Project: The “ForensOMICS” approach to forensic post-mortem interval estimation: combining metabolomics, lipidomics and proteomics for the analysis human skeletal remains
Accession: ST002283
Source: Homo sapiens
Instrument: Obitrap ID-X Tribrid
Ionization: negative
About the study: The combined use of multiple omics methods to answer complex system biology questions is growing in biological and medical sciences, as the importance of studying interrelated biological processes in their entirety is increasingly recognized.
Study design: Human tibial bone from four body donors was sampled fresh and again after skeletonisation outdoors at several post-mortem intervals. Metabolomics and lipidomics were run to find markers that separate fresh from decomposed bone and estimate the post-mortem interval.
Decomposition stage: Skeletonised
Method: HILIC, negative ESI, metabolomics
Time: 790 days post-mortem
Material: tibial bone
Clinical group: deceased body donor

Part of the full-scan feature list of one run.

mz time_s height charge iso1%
473.235 101 1.3e5 - -
519.228 101 1.2e5 - -
379.247 101 1.2e5 - -
572.303 101 1.2e5 - -
600.298 101 1.1e5 - -
709.352 101 1.1e5 - -
628.091 101 1.1e5 - -
610.319 101 1.1e5 - -
525.229 101 1.1e5 - -
553.261 101 1.1e5 - -
481.204 101 1.1e5 - -
625.448 101 1.0e5 - -
381.176 101 1.0e5 - -
482.223 101 1.0e5 - -
408.187 101 1.0e5 - -
569.255 101 1.0e5 - -
471.256 101 9.9e4 - -
521.271 101 9.8e4 - -
354.176 101 9.7e4 - -
355.247 101 9.6e4 - -
383.155 101 9.6e4 - -
592.308 101 9.5e4 - -
709.386 101 9.4e4 - -
465.245 101 9.3e4 - -
424.964 101 9.3e4 - -
752.357 101 9.0e4 - -
624.334 101 9.0e4 - -
388.182 101 8.5e4 - -
599.280 101 8.4e4 - -
515.225 101 8.3e4 - -
556.309 101 8.3e4 - -
628.329 101 8.2e4 - -
542.293 101 8.0e4 - -
614.315 101 7.8e4 - -
455.261 101 7.5e4 - -
354.126 101 7.4e4 - -
375.187 101 7.3e4 - -
467.261 101 7.0e4 - -
632.302 101 6.9e4 - -
486.200 101 6.2e4 - -
474.199 101 6.1e4 - -
389.166 101 6.1e4 - -
545.234 101 5.9e4 - -
478.227 101 5.5e4 - -
638.313 101 5.4e4 - -
559.270 101 5.1e4 - -
387.187 101 1.2e5 - -
402.197 101 1.1e5 - -
553.297 101 1.0e5 - -
386.203 101 9.8e4 - -
461.201 101 9.5e4 - -
609.300 101 9.3e4 - -
569.292 101 9.3e4 - -
417.197 101 9.3e4 - -
740.394 101 9.1e4 - -
594.323 101 8.9e4 - -
552.240 101 8.6e4 - -
642.344 101 8.3e4 - -
498.218 101 8.3e4 - -
480.207 101 7.8e4 - -
652.329 101 7.7e4 - -
437.214 101 7.7e4 - -
671.334 101 7.5e4 - -
720.098 101 7.1e4 - -
411.186 101 6.9e4 - -
447.222 101 6.8e4 - -
565.259 101 6.8e4 - -
528.283 101 6.7e4 - -
361.237 101 6.4e4 - -
601.294 101 6.1e4 - -
389.203 101 5.9e4 - -
365.144 101 4.9e4 - -
516.208 101 4.7e4 - -
541.298 102 1.2e5 - -
415.181 102 1.1e5 - -
384.223 102 1.1e5 - -
436.218 102 1.1e5 - -
392.975 102 9.6e4 - -
494.969 102 9.4e4 - -
670.101 102 9.3e4 - -
352.197 102 9.0e4 - -
586.318 102 8.1e4 - -
394.208 102 7.3e4 - -
549.265 102 7.0e4 - -
499.288 102 6.7e4 - -
450.234 102 6.1e4 - -
401.202 102 1.3e5 - -
522.982 102 1.1e5 - -
529.297 102 1.0e5 - -
519.255 102 1.0e5 - -
397.170 102 8.7e4 - -
498.255 102 8.5e4 - -
366.177 102 8.0e4 - -
456.970 102 7.3e4 - -
506.987 102 6.6e4 - -
718.119 102 6.5e4 - -
598.318 102 5.6e4 - -
431.191 102 5.3e4 - -
356.144 102 5.2e4 - -
558.292 102 4.6e4 - -
654.344 103 1.2e5 - -
388.171 103 1.0e5 - -
653.360 103 8.8e4 - -
354.213 103 8.7e4 - -
568.306 103 8.7e4 - -
413.202 103 8.6e4 - -
493.276 103 8.4e4 - -
492.244 103 8.2e4 - -
403.182 103 8.0e4 - -
408.223 103 7.9e4 - -
480.245 103 7.8e4 - -
452.250 103 7.3e4 - -
410.239 103 7.0e4 - -
443.212 103 6.8e4 - -
543.313 103 6.4e4 - -
378.177 103 6.0e4 - -
507.331 103 5.6e4 - -
405.175 103 5.3e4 - -
734.114 103 4.8e4 - -
362.167 103 4.8e4 - -
423.185 103 4.3e4 - -
370.159 103 3.8e4 - -
672.381 104 1.1e5 - -
364.161 104 4.7e4 - -
535.019 104 1.3e5 - -
500.271 104 1.2e5 - -
414.234 104 1.1e5 - -
458.260 104 9.6e4 - -
491.336 104 8.7e4 - -
400.218 104 8.5e4 - -
585.323 104 7.9e4 - -
376.182 104 7.1e4 - -
365.181 104 6.8e4 - -
368.228 104 6.6e4 - -
361.150 104 6.5e4 - -
516.265 104 6.3e4 - -
479.261 104 5.7e4 - -
466.265 104 5.6e4 - -
363.178 104 5.5e4 - -
519.276 104 5.1e4 - -
496.238 104 5.0e4 - -
360.176 104 5.0e4 - -
495.292 104 4.8e4 - -
407.191 104 4.6e4 - -
464.250 104 4.5e4 - -
421.185 104 4.5e4 - -
398.239 105 1.2e5 - -
396.223 105 1.2e5 - -
486.255 105 1.2e5 - -
399.186 105 1.1e5 - -
395.191 105 1.1e5 - -
466.228 105 1.0e5 - -
664.063 105 1.0e5 - -
420.281 105 9.2e4 - -
403.218 105 8.7e4 - -
412.255 105 7.7e4 - -
411.223 105 7.5e4 - -
551.281 105 7.0e4 - -
363.252 105 6.9e4 - -
387.223 105 6.9e4 - -
384.248 105 6.8e4 - -
501.304 105 6.2e4 - -
371.278 105 5.6e4 - -
358.161 105 5.4e4 - -
379.196 105 5.1e4 - -
445.228 105 5.1e4 - -
377.181 105 4.3e4 - -
443.229 105 4.1e4 - -
367.197 105 1.3e5 - -
454.265 105 1.2e5 - -
381.212 105 1.1e5 - -
523.287 105 1.0e5 - -
415.218 105 9.5e4 - -
413.238 105 9.1e4 - -
426.270 105 8.8e4 - -
475.269 105 7.1e4 - -
596.335 105 7.0e4 - -
459.006 105 6.6e4 - -
402.234 105 6.6e4 - -
487.287 105 6.3e4 - -
447.244 105 6.3e4 - -
353.218 105 6.1e4 - -
518.280 105 6.1e4 - -
428.249 105 5.9e4 - -
474.273 105 5.7e4 - -
409.207 105 5.5e4 - -
612.951 105 5.3e4 - -
417.233 105 5.2e4 - -
375.223 105 5.1e4 - -
488.271 105 4.9e4 - -
496.275 105 4.9e4 - -
514.286 105 4.8e4 - -
622.355 105 4.8e4 - -
356.228 105 4.7e4 - -
460.237 105 3.5e4 - -
399.223 106 1.0e5 - -
472.276 106 1.0e5 - -
442.265 106 8.8e4 - -
427.217 106 8.3e4 - -
375.273 106 7.9e4 - -
537.302 106 6.2e4 - -
486.292 106 5.8e4 - -
388.206 106 5.2e4 - -
424.254 106 5.0e4 - -
433.207 106 5.0e4 - -
367.233 106 5.0e4 - -
370.244 106 4.7e4 - -
459.243 106 4.2e4 - -
494.259 106 4.2e4 - -
438.270 106 3.4e4 - -
382.244 106 2.9e4 - -
369.249 106 9.4e4 - -
398.275 106 8.1e4 - -
482.260 106 7.5e4 - -
498.291 106 6.0e4 - -
528.302 106 4.8e4 - -
423.222 106 4.5e4 - -
576.970 106 4.0e4 - -
427.254 107 9.9e4 - -
401.238 107 8.8e4 - -
357.213 107 6.3e4 - -
583.345 107 4.0e4 - -
429.233 108 7.8e4 - -
558.999 108 7.2e4 - -
527.318 108 6.8e4 - -
355.233 108 6.0e4 - -
429.270 108 5.0e4 - -
390.890 108 4.8e4 - -
405.225 108 4.5e4 - -
578.867 108 4.3e4 - -
482.296 108 4.2e4 - -
650.382 108 4.0e4 - -
515.181 108 3.4e4 - -
363.041 108 2.7e4 - -
416.258 108 2.6e4 - -
357.243 108 2.3e4 - -
444.281 108 1.2e5 - -
472.312 108 9.6e4 1 35
698.410 108 8.0e4 - -
470.296 108 6.4e4 - -
552.310 108 5.6e4 - -
535.363 108 5.2e4 - -
639.343 108 5.1e4 - -
373.244 108 4.3e4 - -
374.192 108 3.8e4 - -
454.301 108 3.6e4 - -
637.088 108 3.3e4 - -
383.228 109 1.1e5 - -
463.325 109 1.0e5 - -
433.126 109 9.9e4 1 37
651.103 109 9.6e4 - -
385.244 109 8.7e4 - -
500.307 109 8.7e4 - -
610.352 109 7.1e4 - -
569.100 109 5.3e4 - -
662.948 109 5.0e4 - -
480.281 109 4.5e4 - -
493.317 109 4.3e4 - -
452.286 109 3.5e4 - -
594.852 109 3.0e4 - -
426.306 109 3.0e4 - -
398.227 109 2.6e4 - -
383.278 109 2.6e4 - -
395.228 109 1.2e5 - -
649.378 109 1.2e5 - -
724.870 109 1.2e5 - -
514.891 109 1.1e5 - -
446.904 109 1.0e5 - -
387.259 109 9.6e4 - -
425.275 109 9.4e4 - -
719.090 109 9.4e4 - -
443.285 109 9.3e4 - -
501.113 109 8.9e4 - -
430.265 109 8.4e4 - -
565.333 109 8.1e4 - -
614.200 109 7.9e4 - -
510.879 109 7.7e4 - -
413.158 109 7.5e4 - -
712.423 109 6.9e4 - -
443.249 109 6.4e4 - -
481.145 109 6.3e4 - -
683.395 109 6.3e4 1 70
585.359 109 6.3e4 - -
682.414 109 6.2e4 - -
787.077 109 5.8e4 - -
860.843 109 4.8e4 - -
434.251 109 4.5e4 - -
643.440 109 4.3e4 - -
377.232 109 4.1e4 - -
600.374 109 4.0e4 - -
411.259 109 3.6e4 - -
563.318 109 3.5e4 - -
546.313 109 3.5e4 - -
369.262 109 3.4e4 - -
395.128 109 3.4e4 - -
554.325 109 3.4e4 - -
417.217 109 2.9e4 - -
458.158 109 2.9e4 - -
371.170 109 2.8e4 - -
649.264 110 9.1e4 - -
358.991 110 9.0e4 - -
377.002 110 8.6e4 - -
625.410 110 7.2e4 - -
371.228 110 6.7e4 - -
425.238 110 6.2e4 - -
377.158 110 5.3e4 - -
659.350 110 4.7e4 - -
489.213 110 4.5e4 - -
646.854 110 4.4e4 - -
434.989 110 4.3e4 - -
808.831 110 4.2e4 - -
455.285 110 4.0e4 - -
441.268 110 3.9e4 - -
358.197 110 3.8e4 - -
413.275 110 3.6e4 - -
954.980 110 3.2e4 - -
361.164 110 3.1e4 - -
453.132 110 2.9e4 - -
400.907 111 1.0e5 - -
374.905 111 6.5e4 - -
397.280 111 5.8e4 - -
503.306 111 4.9e4 - -
652.406 111 4.4e4 - -
441.233 111 4.0e4 - -
382.228 111 3.2e4 - -
386.148 111 2.8e4 - -
521.309 111 2.7e4 - -
363.214 111 9.5e4 - -
672.856 111 9.4e4 - -
379.209 111 9.1e4 - -
582.878 111 9.1e4 - -
449.212 111 5.5e4 - -
437.059 111 4.7e4 - -
623.375 111 4.5e4 - -
708.285 111 4.4e4 - -
603.258 111 4.3e4 - -
407.202 111 4.0e4 - -
424.291 111 3.4e4 - -
401.924 111 2.8e4 - -
487.001 112 1.2e5 - -
423.007 112 7.3e4 - -
442.892 112 5.4e4 - -
519.064 112 4.6e4 - -
718.853 112 4.3e4 - -
509.007 112 4.2e4 - -
604.869 112 1.2e5 - -
697.411 112 1.2e5 - -
792.857 112 7.0e4 - -
650.865 112 6.1e4 - -
458.877 112 5.0e4 - -
435.007 112 3.6e4 - -
661.387 113 1.3e5 - -
992.106 113 7.6e4 1 46
740.844 113 7.2e4 - -
601.393 113 5.5e4 - -
662.837 113 3.6e4 - -
786.840 113 3.5e4 - -
524.059 113 2.5e4 - -
733.106 114 6.4e4 - -
415.290 114 6.0e4 - -
801.094 114 5.5e4 - -
726.439 114 5.5e4 - -
740.454 114 4.7e4 - -
529.267 114 3.9e4 - -
495.160 114 2.9e4 - -
678.978 114 2.8e4 - -
424.008 114 2.7e4 - -
369.286 114 2.4e4 - -
397.224 114 9.1e4 - -
784.389 114 7.7e4 1 41
409.144 114 4.1e4 - -
361.204 114 3.6e4 - -
412.121 114 2.8e4 - -
594.363 114 2.7e4 - -
477.131 114 2.5e4 - -
662.381 115 1.3e5 1 44
756.448 115 1.1e5 1 39
441.250 115 8.1e4 - -
684.427 115 6.5e4 - -
771.542 115 6.4e4 1 48
505.049 115 6.1e4 - -
746.420 115 5.8e4 1 43
791.263 115 5.6e4 1 64
651.374 115 4.5e4 - -
485.276 115 4.5e4 - -
980.976 115 4.1e4 - -
481.363 115 3.7e4 - -
757.279 115 3.6e4 - -
503.047 115 3.3e4 - -
361.061 115 3.2e4 - -
406.268 115 3.2e4 - -
580.066 115 3.2e4 - -
737.558 115 3.1e4 - -
695.511 115 2.9e4 - -
749.079 115 2.5e4 - -
557.310 115 2.5e4 - -
509.235 115 2.4e4 - -
665.119 115 8.7e4 1 32
623.473 115 4.2e4 - -
501.049 115 3.3e4 - -
